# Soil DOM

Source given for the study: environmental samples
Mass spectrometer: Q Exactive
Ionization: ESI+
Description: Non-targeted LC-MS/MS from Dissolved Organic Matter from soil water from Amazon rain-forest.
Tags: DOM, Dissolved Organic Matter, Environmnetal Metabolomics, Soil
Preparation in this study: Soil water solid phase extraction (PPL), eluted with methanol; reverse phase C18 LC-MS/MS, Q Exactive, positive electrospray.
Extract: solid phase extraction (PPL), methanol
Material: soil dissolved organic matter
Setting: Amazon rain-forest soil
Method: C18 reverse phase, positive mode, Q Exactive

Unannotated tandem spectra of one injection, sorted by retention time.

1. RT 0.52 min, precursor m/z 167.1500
mz,intensity
84.959,100
102.970,26
120.980,15
143.996,8
167.154,69

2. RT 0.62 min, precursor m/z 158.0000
mz,intensity
78.997,11
97.007,44
106.991,55
111.968,5
116.961,4
125.002,100
134.972,5

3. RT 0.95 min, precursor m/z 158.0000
mz,intensity
78.997,11
97.007,48
106.992,59
111.968,4
125.002,100

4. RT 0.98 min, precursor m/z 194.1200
mz,intensity
107.049,4
135.043,50
153.015,6
170.972,2
171.026,15
173.005,4
176.031,2
194.117,100

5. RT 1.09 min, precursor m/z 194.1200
mz,intensity
107.049,4
135.043,48
141.970,2
170.973,2
176.069,1
194.117,100

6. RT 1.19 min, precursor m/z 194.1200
mz,intensity
107.049,4
135.043,50
194.117,100

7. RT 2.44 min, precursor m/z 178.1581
mz,intensity
88.021,26
90.996,3
91.054,34
102.951,3
113.963,4
119.049,89
131.974,7
178.158,100

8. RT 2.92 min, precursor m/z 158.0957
mz,intensity
78.997,2
95.085,2
97.007,8
106.991,11
125.002,18
148.018,1
158.096,100

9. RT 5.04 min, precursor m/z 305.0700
mz,intensity
83.049,3
150.009,5
196.015,91
223.026,21
224.010,59
261.041,5
287.057,51
305.067,100

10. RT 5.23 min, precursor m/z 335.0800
mz,intensity
150.010,6
196.015,100
224.010,60
261.042,5
303.051,14
317.066,5
335.077,57

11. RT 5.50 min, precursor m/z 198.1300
mz,intensity
91.054,10
136.021,11
151.008,4
179.993,10
181.100,1
182.980,1
198.127,100

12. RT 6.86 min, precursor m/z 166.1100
mz,intensity
93.057,4
134.096,14
138.080,100

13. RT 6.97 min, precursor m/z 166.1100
mz,intensity
93.057,4
124.086,5
134.096,15
138.080,100
142.966,7

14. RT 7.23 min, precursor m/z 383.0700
mz,intensity
288.124,5
289.132,78
303.147,13
383.074,100

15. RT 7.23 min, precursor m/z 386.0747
mz,intensity
289.129,7
290.135,69
304.151,12
386.075,100

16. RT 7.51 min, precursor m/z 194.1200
mz,intensity
107.049,3
130.016,2
135.043,51
194.117,100

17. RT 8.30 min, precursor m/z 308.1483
mz,intensity
116.052,43
137.041,2
172.115,33
204.087,2
308.148,100

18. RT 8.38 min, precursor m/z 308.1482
mz,intensity
116.052,40
137.041,2
172.115,30
204.087,2
308.148,100

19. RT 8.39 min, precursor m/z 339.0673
mz,intensity
84.959,93
102.970,6
120.981,5
219.101,3
258.186,4
288.057,35
298.040,19
306.067,7
316.051,100
334.062,20
339.066,6

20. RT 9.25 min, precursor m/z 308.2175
mz,intensity
75.069,8
116.052,10
120.867,5
143.044,7
160.846,5
167.103,7
172.115,9
245.155,6
308.216,100

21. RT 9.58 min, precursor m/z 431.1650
mz,intensity
91.057,3
93.069,2
129.090,13
155.067,9
189.014,3
215.088,2
257.957,2
303.082,33
317.096,9
431.163,100

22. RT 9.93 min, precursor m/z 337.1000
mz,intensity
249.959,3
337.103,100

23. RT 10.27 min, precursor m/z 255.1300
mz,intensity
130.158,100
156.138,11

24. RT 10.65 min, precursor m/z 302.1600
mz,intensity
97.065,4
116.052,58
165.977,24
166.980,22
172.115,100
206.103,11
236.051,6
270.040,43
302.159,64

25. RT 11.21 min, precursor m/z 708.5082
mz,intensity
327.078,6
367.196,3
383.139,23
439.201,54
495.263,100
551.326,55
607.388,56
663.454,43

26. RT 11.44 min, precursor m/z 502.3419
mz,intensity
289.097,8
345.160,29
401.222,100
457.284,41

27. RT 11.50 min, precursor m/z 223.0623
mz,intensity
97.898,26
99.056,28
140.960,30
158.972,46
223.062,100

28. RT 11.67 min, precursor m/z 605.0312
mz,intensity
91.054,5
134.018,5
135.026,61
166.998,6
167.993,26
191.993,4
197.949,4
302.011,100
333.983,4

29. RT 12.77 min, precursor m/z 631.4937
mz,intensity
306.123,8
362.187,21
418.249,38
474.312,100
530.374,56
586.437,55

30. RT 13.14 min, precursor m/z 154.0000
mz,intensity
89.002,39
89.962,4
90.000,55
95.060,4
98.007,21
99.006,32
101.011,100
110.016,24
112.017,14
112.966,21
112.978,15
113.016,17
117.959,17
118.959,3
119.957,23
120.964,4
130.967,4
130.977,8
130.988,21
135.969,11
137.967,13
148.976,11

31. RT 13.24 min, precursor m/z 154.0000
mz,intensity
89.002,19
89.962,15
90.000,43
98.007,11
99.005,14
101.011,100
112.018,9
112.038,10
112.967,15
112.978,9
113.017,8
117.959,16
119.956,15
120.050,7
130.988,19
136.075,36
137.966,8
148.816,8
